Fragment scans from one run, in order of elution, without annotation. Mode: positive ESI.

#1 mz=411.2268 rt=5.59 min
409.340: 12
409.280: 12
409.198: 100
402.249: 6
395.282: 12
385.297: 14
379.250: 14
371.182: 5
370.094: 18
368.175: 13
365.187: 10
357.678: 12
349.293: 20
337.120: 15
335.314: 16
327.114: 11
321.178: 13
292.153: 15
290.133: 12
277.166: 8
239.205: 14
238.141: 13
233.046: 8
195.104: 16
182.062: 12
161.131: 20
152.119: 14
150.955: 14
141.092: 19
140.026: 13
133.073: 13
125.018: 22
119.093: 19
113.022: 9

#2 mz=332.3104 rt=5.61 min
330.295: 37
330.203: 43
323.948: 20
316.316: 42
314.305: 100
313.249: 40
313.175: 30
310.192: 50
299.726: 26
297.298: 37
297.140: 33
296.297: 43
293.174: 51
273.146: 39
254.292: 46
218.116: 38
209.111: 30
167.179: 52
155.108: 38
151.117: 43
150.037: 15
141.092: 30
115.141: 42
102.138: 51

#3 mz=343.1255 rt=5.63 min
341.268: 76
341.184: 76
341.155: 55
332.898: 69
327.208: 39
319.176: 61
301.168: 61
300.205: 58
300.170: 65
285.178: 52
268.968: 45
253.144: 66
240.036: 19
236.207: 66
211.203: 58
165.091: 68
155.109: 77
139.013: 100
133.064: 52

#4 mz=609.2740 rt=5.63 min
607.412: 45
607.280: 50
606.481: 49
606.334: 46
605.418: 54
593.363: 42
587.687: 61
574.381: 59
563.359: 46
543.232: 47
514.896: 50
491.206: 47
481.276: 42
458.343: 54
434.675: 45
433.328: 51
417.245: 76
411.242: 50
391.166: 42
385.257: 69
377.191: 54
364.169: 66
353.217: 54
343.131: 95
337.127: 58
313.143: 43
312.134: 46
311.125: 100
293.209: 47
288.109: 66
284.161: 70
281.148: 61
215.084: 50
199.121: 59
159.114: 62
125.000: 46

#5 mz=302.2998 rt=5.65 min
302.302: 58
300.332: 8
300.267: 10
300.215: 8
298.242: 8
292.180: 13
286.292: 19
285.298: 22
284.294: 100
283.283: 8
282.279: 13
276.819: 12
274.779: 8
267.275: 7
266.273: 9
264.794: 10
259.260: 10
257.242: 9
254.288: 11
240.280: 12
200.069: 15
195.140: 7
165.068: 8
154.074: 14
124.991: 6
123.120: 12
117.092: 9
107.052: 9

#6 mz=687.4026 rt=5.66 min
685.414: 65
685.323: 100
683.458: 38
683.376: 42
666.285: 55
654.604: 49
651.329: 47
637.623: 41
626.437: 52
610.324: 38
601.328: 40
532.938: 48
523.362: 44
503.334: 45
477.251: 41
450.259: 39
441.297: 55
437.268: 41
422.244: 43
422.088: 57
421.181: 63
419.146: 45
407.257: 42
400.427: 48
395.211: 44
369.145: 38
340.193: 47
319.856: 44
309.285: 48
301.002: 43
250.199: 37
192.953: 41
164.110: 47
156.947: 40
111.055: 40
107.085: 45

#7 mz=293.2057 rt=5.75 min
293.209: 55
291.218: 16
291.181: 16
275.200: 18
274.189: 14
273.207: 16
257.188: 10
256.209: 8
249.123: 12
229.183: 15
216.180: 16
192.108: 10
187.101: 13
179.066: 12
177.125: 12
165.126: 13
161.134: 26
161.101: 10
160.135: 100
159.893: 10
158.966: 12
152.111: 12
151.117: 19
150.054: 11
149.095: 19
142.128: 20
141.111: 20
141.092: 13
138.134: 21
125.095: 16
122.109: 12
119.084: 8
107.019: 15
105.083: 17
96.084: 12
95.051: 16

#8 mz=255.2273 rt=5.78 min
253.189: 73
230.951: 100
227.865: 65
220.210: 75
211.208: 63
201.185: 88
184.908: 51
173.154: 59
161.161: 86
151.153: 78
145.120: 80

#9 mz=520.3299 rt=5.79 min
517.367: 61
517.310: 73
506.827: 65
505.345: 56
505.269: 49
504.335: 47
502.318: 71
501.443: 56
499.497: 55
498.990: 52
485.336: 56
480.983: 55
459.200: 51
439.234: 51
413.501: 69
404.186: 58
403.251: 56
399.984: 57
353.194: 49
299.254: 71
287.097: 58
278.174: 49
278.098: 49
269.249: 66
267.199: 45
263.190: 44
241.055: 48
233.161: 61
209.154: 62
191.080: 44
184.074: 100
167.109: 53
163.067: 52
160.135: 75
126.005: 49
108.111: 57

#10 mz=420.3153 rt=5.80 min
420.321: 55
417.253: 39
415.353: 64
405.267: 66
401.263: 61
387.291: 50
383.198: 39
377.203: 41
361.232: 62
359.215: 70
359.154: 97
357.179: 100
345.902: 42
339.231: 50
333.182: 83
332.873: 67
330.293: 73
328.220: 45
320.294: 33
319.166: 86
305.260: 80
303.163: 83
295.191: 58
290.153: 48
281.086: 61
279.154: 98
273.903: 47
253.109: 42
227.133: 42
156.843: 50
156.077: 67
136.937: 72
110.092: 78

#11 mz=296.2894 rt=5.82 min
294.242: 38
280.109: 45
279.197: 37
278.276: 50
277.186: 36
267.284: 51
266.721: 28
266.281: 73
265.844: 33
257.252: 100
249.189: 35
239.233: 96
235.910: 40
219.213: 54
209.146: 49
202.927: 42
161.140: 53
160.959: 44
160.131: 50
147.994: 24
109.100: 53
97.067: 65
86.882: 63

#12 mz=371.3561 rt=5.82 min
369.348: 12
369.294: 20
369.195: 6
355.276: 16
347.087: 19
333.265: 17
331.132: 21
324.367: 14
319.223: 9
319.109: 20
314.158: 18
295.126: 7
290.048: 6
288.829: 22
284.285: 24
284.046: 17
283.282: 15
282.279: 100
280.986: 27
275.314: 7
268.271: 20
255.234: 27
227.054: 5
209.125: 9
175.147: 10
173.083: 17
155.108: 20
143.838: 16
137.109: 23
133.096: 27
129.068: 14
124.862: 11
119.084: 23

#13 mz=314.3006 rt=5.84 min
298.304: 30
298.170: 6
297.294: 31
296.890: 8
296.294: 100
279.231: 13
278.285: 25
271.261: 12
271.166: 11
268.274: 12
266.273: 15
257.012: 14
247.884: 18
237.180: 10
212.109: 21
209.097: 16
183.054: 17
152.101: 14
134.104: 13
109.102: 21
90.958: 5

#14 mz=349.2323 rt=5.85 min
349.233: 37
347.673: 50
347.219: 37
347.184: 100
345.658: 23
345.136: 27
344.164: 50
333.189: 39
330.264: 24
328.758: 38
315.133: 52
308.261: 27
289.161: 54
287.194: 45
286.096: 37
273.228: 5
238.162: 52
229.074: 48
218.095: 12
181.118: 34
83.919: 42

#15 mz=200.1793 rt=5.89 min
200.182: 100
161.133: 21
158.965: 21
157.127: 32
155.061: 19
153.960: 9
149.132: 17
142.122: 26
140.108: 21
130.004: 18

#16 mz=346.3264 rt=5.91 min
346.332: 100
344.314: 15
344.212: 10
332.931: 14
330.322: 15
329.331: 17
328.333: 26
313.175: 12
311.320: 15
310.315: 48
292.303: 12
280.296: 8
255.232: 5
233.164: 16
221.971: 13
219.210: 21
209.100: 15
149.149: 16
80.099: 12

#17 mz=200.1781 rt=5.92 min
200.181: 100
198.126: 39
168.080: 54
165.121: 35
158.966: 23
158.071: 40
150.127: 18

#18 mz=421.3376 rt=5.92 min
421.338: 100
419.352: 13
419.274: 29
419.242: 13
419.173: 10
414.355: 10
405.916: 15
405.239: 13
402.184: 10
394.203: 15
379.157: 14
375.199: 16
364.328: 16
363.335: 24
361.156: 12
359.230: 9
357.139: 10
343.187: 10
339.257: 13
332.107: 12
318.277: 13
311.087: 20
301.157: 10
297.291: 18
296.304: 11
285.144: 13
277.895: 17
262.226: 11
247.198: 13
229.074: 16
209.088: 13
178.785: 16
163.079: 16
126.052: 18
112.047: 21
95.885: 10

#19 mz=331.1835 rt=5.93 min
331.185: 100
329.335: 9
329.184: 11
329.158: 12
315.228: 5
315.200: 18
314.211: 11
314.179: 7
313.274: 10
313.189: 10
311.203: 13
295.260: 9
295.174: 9
293.246: 10
291.201: 10
289.156: 21
255.175: 4
253.212: 74
235.135: 7
213.124: 8
202.905: 9
173.885: 14
171.039: 9
159.018: 9
105.070: 12
91.058: 26

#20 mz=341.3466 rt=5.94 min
341.348: 100
339.188: 12
332.833: 6
326.010: 13
324.679: 4
323.260: 13
322.313: 10
322.209: 16
300.701: 10
297.296: 23
297.133: 8
297.102: 11
296.296: 25
296.249: 18
291.218: 9
285.218: 12
283.172: 17
251.122: 16
191.091: 16
180.112: 13
171.099: 11
153.881: 12
113.020: 18
96.010: 15

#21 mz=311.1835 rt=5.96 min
309.131: 59
301.841: 44
298.101: 23
296.252: 41
293.205: 100
291.188: 66
276.709: 16
273.188: 30
271.133: 39
241.098: 34
223.194: 6
218.868: 40
198.223: 52
186.128: 39
161.133: 44
137.028: 47
135.048: 50
119.082: 51
118.921: 36
117.153: 58

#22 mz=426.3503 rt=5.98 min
426.355: 100
424.282: 10
391.280: 9
389.204: 12
385.218: 12
380.192: 9
371.776: 15
366.298: 9
363.333: 10
357.899: 11
357.128: 12
349.237: 9
347.321: 8
344.212: 8
343.076: 12
340.185: 10
335.161: 13
333.167: 11
325.335: 11
324.327: 11
322.309: 11
320.283: 10
319.909: 11
309.219: 12
308.297: 17
308.257: 11
307.266: 19
305.204: 9
297.164: 11
228.926: 12
183.113: 10
149.136: 11
137.133: 16
123.129: 11
109.102: 12
99.047: 13

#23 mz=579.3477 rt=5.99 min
577.623: 26
577.375: 27
577.321: 100
576.387: 31
572.336: 22
540.076: 31
538.294: 30
534.307: 26
530.281: 41
498.146: 31
497.072: 28
479.352: 23
461.138: 23
437.209: 20
431.337: 33
429.248: 27
421.262: 25
419.275: 22
419.235: 26
414.278: 31
393.188: 23
391.292: 20
367.270: 22
357.139: 22
351.405: 20
340.185: 25
335.190: 30
320.725: 20
275.132: 26
259.132: 25
253.806: 20
221.129: 24
216.991: 31
141.056: 32
135.120: 30
133.059: 29

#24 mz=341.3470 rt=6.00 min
341.350: 100
339.224: 11
339.176: 9
323.310: 9
297.312: 8
296.890: 4
296.300: 13
287.177: 9
283.155: 10
282.282: 7
264.270: 16
254.111: 7
243.794: 5
205.079: 9
138.090: 12
137.137: 11
133.096: 9
82.050: 6

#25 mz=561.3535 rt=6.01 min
559.329: 100
558.319: 70
549.819: 48
546.316: 49
530.235: 54
527.978: 56
521.960: 58
519.072: 54
507.306: 46
499.092: 48
490.201: 55
469.254: 46
461.202: 55
405.251: 63
401.231: 63
389.369: 55
387.220: 49
369.799: 63
357.199: 49
357.147: 86
356.153: 49
337.138: 56
333.163: 46
327.748: 65
281.239: 49
269.180: 51
267.140: 53
235.131: 59
227.201: 95
226.117: 50
211.136: 56
179.088: 54
157.089: 48
148.835: 54
120.004: 60
95.091: 60

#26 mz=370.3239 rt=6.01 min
360.694: 44
359.245: 40
355.171: 48
354.069: 52
352.301: 53
351.032: 46
345.202: 39
338.682: 37
336.328: 48
331.705: 55
328.206: 34
327.193: 51
313.210: 37
310.217: 48
309.226: 43
283.138: 60
282.280: 96
281.251: 100
279.976: 49
279.224: 45
267.163: 46
257.156: 40
255.222: 37
253.214: 45
215.102: 49
207.205: 35
198.061: 49
175.804: 51
174.095: 49
171.091: 40
137.133: 44
135.115: 47
127.115: 38
122.001: 44
121.101: 46
89.985: 49

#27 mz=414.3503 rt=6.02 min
414.355: 100
412.337: 8
404.470: 5
389.150: 6
388.188: 7
372.168: 9
371.155: 5
370.703: 10
369.183: 6
359.132: 5
357.152: 9
355.151: 8
351.162: 9
340.060: 6
337.175: 5
329.183: 7
323.675: 6
323.203: 5
312.214: 5
310.929: 6
310.308: 6
296.266: 6
295.265: 29
294.283: 8
290.831: 9
284.124: 8
281.971: 7
258.181: 5
255.229: 6
227.222: 5
225.083: 7
203.134: 7
201.015: 9
200.982: 5
149.132: 7
93.063: 6

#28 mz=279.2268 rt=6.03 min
279.231: 100
277.209: 21
277.166: 29
277.140: 28
274.298: 29
265.244: 31
262.097: 26
254.152: 20
236.072: 29
230.957: 4
224.170: 24
223.173: 37
212.973: 13
209.150: 52
191.154: 44
179.136: 27
177.128: 37
177.080: 35
173.136: 22
171.032: 28
163.150: 40
149.132: 17
141.087: 35
133.105: 34
121.068: 25
109.100: 26
107.087: 32
95.086: 33
91.056: 26

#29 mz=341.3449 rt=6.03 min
341.350: 100
339.269: 21
339.173: 14
339.118: 18
328.051: 3
316.728: 14
315.087: 23
306.216: 15
302.869: 15
301.945: 13
301.703: 10
301.077: 22
299.178: 24
296.298: 17
295.147: 26
289.238: 16
288.082: 20
285.154: 15
283.185: 11
278.277: 15
267.121: 12
246.304: 19
227.129: 20
217.188: 19
215.078: 17
207.136: 21
201.764: 17
148.118: 18
147.068: 25
138.092: 21

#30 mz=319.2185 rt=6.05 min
319.221: 100
317.295: 44
317.213: 38
316.976: 41
302.346: 27
302.214: 35
301.203: 35
293.208: 35
277.213: 37
275.274: 35
250.076: 57
246.192: 63
228.135: 59
205.116: 35
140.858: 49
128.026: 56
127.021: 43

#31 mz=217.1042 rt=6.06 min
217.105: 100
215.256: 10
197.160: 15
186.136: 9
175.999: 16
174.992: 14
164.113: 3
129.165: 13
124.065: 15
83.963: 13

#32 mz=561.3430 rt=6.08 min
559.785: 47
559.370: 99
558.660: 91
558.380: 86
526.386: 61
522.824: 68
510.503: 68
510.004: 53
505.301: 67
501.323: 51
499.760: 55
419.932: 46
403.167: 46
376.033: 47
354.238: 47
349.204: 52
347.247: 47
341.103: 46
338.019: 49
337.273: 100
336.178: 47
332.296: 51
321.295: 45
320.290: 47
286.793: 59
275.139: 68
273.142: 48
261.218: 49
248.044: 76
245.135: 47
243.154: 66
228.072: 58
212.163: 47
203.166: 48
132.821: 67
130.035: 48

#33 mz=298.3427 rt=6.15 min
298.344: 100
296.766: 11
296.327: 13
296.245: 6
291.181: 14
290.271: 4
283.319: 17
282.318: 15
276.266: 19
265.238: 5
258.251: 32
257.246: 27
241.144: 27
237.211: 20
234.220: 15
187.164: 19
163.150: 17
135.120: 24
113.104: 11

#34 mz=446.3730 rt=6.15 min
446.376: 100
444.372: 80
444.244: 36
444.207: 55
443.238: 41
429.363: 39
428.354: 36
428.218: 36
427.358: 33
425.217: 48
425.139: 49
411.319: 32
406.189: 43
383.159: 39
371.228: 34
366.150: 31
365.309: 35
363.102: 42
357.147: 42
352.906: 49
345.298: 51
335.667: 64
329.172: 49
328.191: 37
314.204: 45
297.239: 45
285.154: 37
283.262: 72
210.922: 52
209.192: 32
197.924: 35
191.151: 52
185.127: 35
162.135: 50
145.096: 49
140.092: 42

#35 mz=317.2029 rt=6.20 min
315.226: 100
315.094: 39
314.229: 27
302.183: 37
295.198: 51
274.087: 47
247.114: 31
244.910: 31
241.803: 24
223.179: 28
214.900: 34
207.113: 42
204.840: 50
183.135: 42
181.161: 35
179.973: 29
179.104: 38
172.092: 35
162.102: 27
160.135: 35
112.920: 35
87.872: 23

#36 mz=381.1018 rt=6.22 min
379.254: 80
378.688: 100
378.258: 44
377.848: 28
377.106: 52
362.336: 22
360.230: 54
357.218: 100
356.211: 72
343.231: 59
341.254: 61
340.203: 81
335.142: 81
324.062: 61
323.192: 81
319.190: 80
299.252: 44
298.235: 74
291.065: 26
283.255: 93
251.125: 94
248.088: 44
240.169: 26
207.010: 96
146.986: 93
143.087: 93
108.057: 65
102.089: 83

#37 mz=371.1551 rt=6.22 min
369.311: 33
369.178: 100
369.141: 33
357.207: 39
354.279: 44
353.273: 41
350.212: 46
349.929: 50
346.214: 74
339.114: 58
333.225: 59
330.307: 56
329.194: 38
328.202: 43
309.274: 46
308.033: 36
299.257: 41
289.865: 38
284.264: 36
283.262: 43
280.042: 41
277.212: 54
275.251: 45
269.268: 44
255.225: 35
254.123: 46
233.231: 41
220.996: 45
199.068: 43
154.128: 51
125.006: 41
122.108: 59
109.102: 43
105.044: 57

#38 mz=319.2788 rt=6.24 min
317.209: 95
317.114: 12
317.085: 18
313.185: 13
282.271: 9
262.100: 21
229.074: 16
227.057: 20
226.764: 21
225.109: 16
213.226: 19
188.123: 20
161.143: 16
151.098: 100
133.082: 26
106.883: 22
97.103: 26

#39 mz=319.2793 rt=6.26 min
319.276: 22
317.735: 20
317.211: 100
316.884: 21
314.109: 16
300.159: 22
281.241: 22
277.189: 7
269.190: 24
227.054: 18
215.239: 8
213.226: 18
206.123: 21
204.026: 26
203.066: 27
198.151: 31
151.098: 55
133.089: 25
121.101: 32

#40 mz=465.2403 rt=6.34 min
463.333: 8
463.300: 14
463.238: 12
445.321: 8
443.201: 18
442.288: 10
442.207: 8
440.152: 8
425.177: 11
424.163: 12
423.172: 10
421.181: 8
406.171: 14
401.176: 9
387.316: 10
386.297: 30
385.293: 100
365.147: 20
355.100: 11
342.682: 10
341.188: 8
325.044: 11
296.941: 8
289.133: 8
264.020: 9
239.173: 9
238.251: 10
235.061: 9
233.225: 10
227.204: 10
227.138: 8
226.177: 8
224.978: 9
202.998: 10
189.031: 10
95.070: 9

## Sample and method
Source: Homo sapiens
Mass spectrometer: maXis
Study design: Skin swabs from many body sites of two healthy volunteers were analysed by LC-MS/MS to map the molecular composition of the skin surface in 3D. Beauty products used by the subjects and blanks are also included.
Material: skin swab
Extract: ethanol-water (1:1)
Method: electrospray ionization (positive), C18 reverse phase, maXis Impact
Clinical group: healthy
Title: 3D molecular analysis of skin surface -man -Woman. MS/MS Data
